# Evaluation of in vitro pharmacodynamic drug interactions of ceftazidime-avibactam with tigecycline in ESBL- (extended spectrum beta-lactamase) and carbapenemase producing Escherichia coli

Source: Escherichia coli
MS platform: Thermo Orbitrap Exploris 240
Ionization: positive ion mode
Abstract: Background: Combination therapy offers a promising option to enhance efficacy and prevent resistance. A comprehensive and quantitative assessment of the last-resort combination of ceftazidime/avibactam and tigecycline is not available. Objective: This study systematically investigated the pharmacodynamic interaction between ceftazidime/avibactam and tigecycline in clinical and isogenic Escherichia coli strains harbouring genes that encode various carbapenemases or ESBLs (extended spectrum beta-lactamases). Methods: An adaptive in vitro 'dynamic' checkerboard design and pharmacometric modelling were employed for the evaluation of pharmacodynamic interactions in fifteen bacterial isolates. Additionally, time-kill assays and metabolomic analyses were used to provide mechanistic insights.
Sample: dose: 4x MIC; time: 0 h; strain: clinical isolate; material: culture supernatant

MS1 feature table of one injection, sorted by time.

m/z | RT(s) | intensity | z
408.2489 | 135 | 2.1e6 | 1
306.1445 | 135 | 1.9e6 | 1
323.1386 | 135 | 1.3e6 | -
155.0813 | 135 | 1.2e6 | -
620.4007 | 135 | 7.6e5 | -
670.3433 | 135 | 6.4e5 | -
289.1543 | 136 | 4.5e6 | 1
649.3430 | 136 | 1.6e6 | 1
342.2274 | 136 | 1.4e6 | -
780.5214 | 136 | 7.9e5 | 1
171.0762 | 136 | 7.4e5 | -
557.3327 | 136 | 7.4e5 | -
594.3841 | 136 | 7.2e5 | -
303.1698 | 136 | 6.6e5 | -
215.1025 | 137 | 1.3e6 | -
280.1673 | 137 | 8.2e5 | -
219.0796 | 137 | 1.9e6 | -
514.3229 | 137 | 1.8e6 | 1
271.1650 | 137 | 1.2e6 | -
123.0915 | 137 | 8.8e5 | -
468.2334 | 137 | 6.4e5 | -
410.1707 | 138 | 1.4e6 | 1
768.5214 | 138 | 1.1e6 | 1
224.0916 | 138 | 9.1e5 | -
253.1537 | 138 | 6.7e5 | -
482.2967 | 139 | 1.9e6 | -
539.2852 | 139 | 7.1e5 | -
259.1285 | 139 | 6.3e5 | -
601.3435 | 140 | 1.7e6 | 1
377.1452 | 140 | 1.5e6 | 1
229.1468 | 140 | 8.1e5 | -
132.1017 | 141 | 8.3e6 | -
300.1550 | 141 | 2.2e6 | -
372.1842 | 141 | 2.1e6 | 1
251.1406 | 141 | 1.6e6 | -
231.1623 | 141 | 1.5e6 | -
231.1790 | 141 | 8.9e5 | -
337.2230 | 141 | 8.5e5 | -
337.1949 | 141 | 7.2e5 | -
233.1282 | 141 | 6.9e5 | -
139.0500 | 142 | 4.2e6 | -
277.1178 | 142 | 3.3e6 | -
231.1581 | 142 | 7.1e5 | -
403.1529 | 142 | 6.9e5 | -
374.1707 | 142 | 6.8e5 | -
505.3015 | 143 | 6.8e6 | 1
132.0654 | 143 | 2.5e6 | -
677.4338 | 143 | 1.2e6 | 1
698.3954 | 143 | 1.2e6 | 1
599.3278 | 143 | 1.0e6 | -
378.2382 | 143 | 9.6e5 | 1
356.2652 | 143 | 7.2e5 | -
754.5057 | 144 | 2.0e6 | 1
449.2730 | 144 | 9.3e5 | -
303.1912 | 144 | 8.8e5 | -
553.2283 | 144 | 8.3e5 | -
74.0963 | 144 | 7.1e5 | -
327.1911 | 144 | 7.0e5 | -
99.0915 | 145 | 4.8e6 | -
245.1769 | 145 | 3.9e6 | -
87.0995 | 145 | 1.0e6 | -
505.2288 | 145 | 9.3e5 | -
408.2600 | 145 | 8.0e5 | -
245.1737 | 146 | 1.8e6 | -
360.1951 | 146 | 1.7e6 | -
521.2962 | 146 | 1.4e6 | 1
231.1626 | 146 | 1.4e6 | -
560.4010 | 147 | 2.6e6 | 1
550.2863 | 147 | 2.3e6 | 1
306.1081 | 147 | 1.9e6 | -
288.0975 | 147 | 1.5e6 | -
604.3330 | 147 | 1.1e6 | -
659.4328 | 147 | 7.5e5 | -
253.1538 | 147 | 6.8e5 | -
615.3589 | 148 | 7.9e6 | 1
572.4009 | 148 | 5.2e6 | 1
489.3641 | 148 | 2.5e6 | 1
199.1803 | 148 | 2.1e6 | 1
61.2969 | 148 | 1.6e6 | -
323.1388 | 148 | 1.1e6 | -
377.2262 | 148 | 1.1e6 | -
209.1283 | 148 | 1.0e6 | -
590.3540 | 148 | 7.9e5 | -
525.3755 | 148 | 7.1e5 | -
99.0915 | 149 | 8.5e6 | 1
305.1492 | 149 | 1.9e6 | -
358.2082 | 149 | 1.8e6 | -
544.3334 | 149 | 1.5e6 | 1
426.3071 | 149 | 6.7e5 | -
246.1830 | 150 | 5.4e6 | -
245.1792 | 150 | 4.8e6 | -
86.0947 | 150 | 2.3e6 | -
360.2125 | 150 | 1.9e6 | -
657.3960 | 150 | 1.8e6 | 1
537.3752 | 150 | 1.4e6 | -
621.3231 | 150 | 1.2e6 | 1
576.3958 | 150 | 9.1e5 | 1
376.2228 | 150 | 3.0e6 | -
245.1325 | 150 | 1.5e6 | -
245.1642 | 150 | 6.8e5 | -
245.2067 | 150 | 6.5e5 | -
132.1017 | 151 | 6.9e6 | -
118.1225 | 151 | 1.8e6 | -
574.4169 | 151 | 1.8e6 | 1
371.2286 | 151 | 8.5e5 | -
245.2005 | 151 | 8.1e5 | -
445.3018 | 151 | 7.2e5 | -
245.1677 | 151 | 6.6e5 | -
558.3856 | 152 | 2.0e6 | 1
392.1925 | 152 | 1.8e6 | 1
566.3654 | 152 | 1.5e6 | 1
87.0996 | 152 | 1.3e6 | -
245.1351 | 152 | 1.1e6 | -
89.0418 | 152 | 1.1e6 | -
562.3801 | 152 | 8.2e5 | -
657.4547 | 153 | 2.2e6 | 1
461.2730 | 153 | 1.5e6 | 1
245.2392 | 153 | 1.2e6 | -
435.2575 | 153 | 6.6e5 | -
477.2470 | 154 | 7.1e5 | -
498.3283 | 154 | 6.8e5 | -
268.1290 | 155 | 3.9e6 | 1
227.1389 | 155 | 3.6e6 | 1
580.3820 | 155 | 1.1e6 | 1
258.1444 | 155 | 9.0e5 | -
641.4220 | 155 | 8.3e5 | 1
851.5582 | 155 | 6.5e5 | 1
740.4903 | 156 | 2.3e6 | 1
94.0650 | 156 | 1.0e6 | -
306.1082 | 157 | 1.3e6 | -
251.1637 | 157 | 6.3e5 | -
137.0456 | 158 | 5.6e6 | -
251.1415 | 158 | 2.1e6 | -
231.1629 | 158 | 1.4e6 | -
715.4224 | 158 | 1.1e6 | -
228.4175 | 158 | 1.0e6 | -
245.1712 | 158 | 9.4e5 | -
766.5059 | 159 | 2.9e6 | 1
183.1126 | 159 | 1.9e6 | 1
328.2092 | 159 | 1.3e6 | -
468.2448 | 159 | 1.0e6 | -
186.1024 | 159 | 9.3e5 | -
578.3654 | 160 | 4.6e6 | 1
251.1585 | 160 | 2.3e6 | -
385.2805 | 160 | 1.3e6 | 1
366.1787 | 160 | 1.2e6 | -
259.1108 | 160 | 8.7e5 | -
132.1017 | 161 | 7.7e6 | -
245.1971 | 161 | 1.3e6 | -
627.3696 | 161 | 8.1e5 | -
144.0654 | 161 | 7.4e5 | -
328.2391 | 161 | 6.4e5 | -
229.1182 | 162 | 6.5e6 | 1
293.1129 | 162 | 3.9e6 | 1
328.2356 | 162 | 1.7e6 | -
120.0806 | 162 | 1.4e6 | -
405.1653 | 162 | 1.2e6 | -
169.1334 | 162 | 8.9e5 | -
458.2322 | 162 | 6.7e5 | -
251.2032 | 162 | 6.7e5 | -
300.1550 | 163 | 1.9e6 | -
530.3177 | 163 | 6.5e5 | -
643.4379 | 164 | 3.3e6 | 1
457.2288 | 164 | 2.7e6 | -
70.0638 | 164 | 2.4e6 | -
287.1599 | 164 | 2.4e6 | -
329.2198 | 164 | 2.0e6 | -
403.1528 | 164 | 8.9e5 | -
653.3858 | 164 | 8.1e5 | -
81.0333 | 164 | 7.3e5 | -
696.3800 | 164 | 6.7e5 | -
576.3132 | 164 | 6.4e5 | -
556.3697 | 165 | 2.9e6 | 1
120.0806 | 165 | 1.6e6 | -
254.1172 | 165 | 1.3e6 | -
245.1494 | 166 | 1.7e6 | 1
521.2236 | 166 | 1.3e6 | 1
328.2125 | 166 | 1.3e6 | -
619.3077 | 166 | 9.3e5 | 1
263.1024 | 166 | 7.1e5 | -
70.0650 | 167 | 4.2e6 | -
326.1707 | 167 | 1.7e6 | 1
166.0721 | 167 | 1.3e6 | -
279.1583 | 167 | 9.7e5 | -
578.3178 | 167 | 9.0e5 | -
687.4093 | 167 | 7.2e5 | 1
279.1786 | 168 | 9.3e5 | -
280.1671 | 168 | 8.4e5 | -
599.3278 | 168 | 7.1e5 | -
360.1952 | 169 | 5.5e6 | 1
647.3276 | 169 | 1.3e6 | 1
61.0395 | 169 | 8.2e5 | -
325.1754 | 170 | 2.1e6 | -
594.3851 | 170 | 9.8e5 | 1
251.0952 | 170 | 6.8e5 | -
604.3330 | 170 | 6.3e5 | -
749.4067 | 171 | 1.3e6 | 1
124.0391 | 171 | 1.2e6 | -
427.3024 | 171 | 7.0e5 | -
280.1673 | 171 | 6.7e5 | -
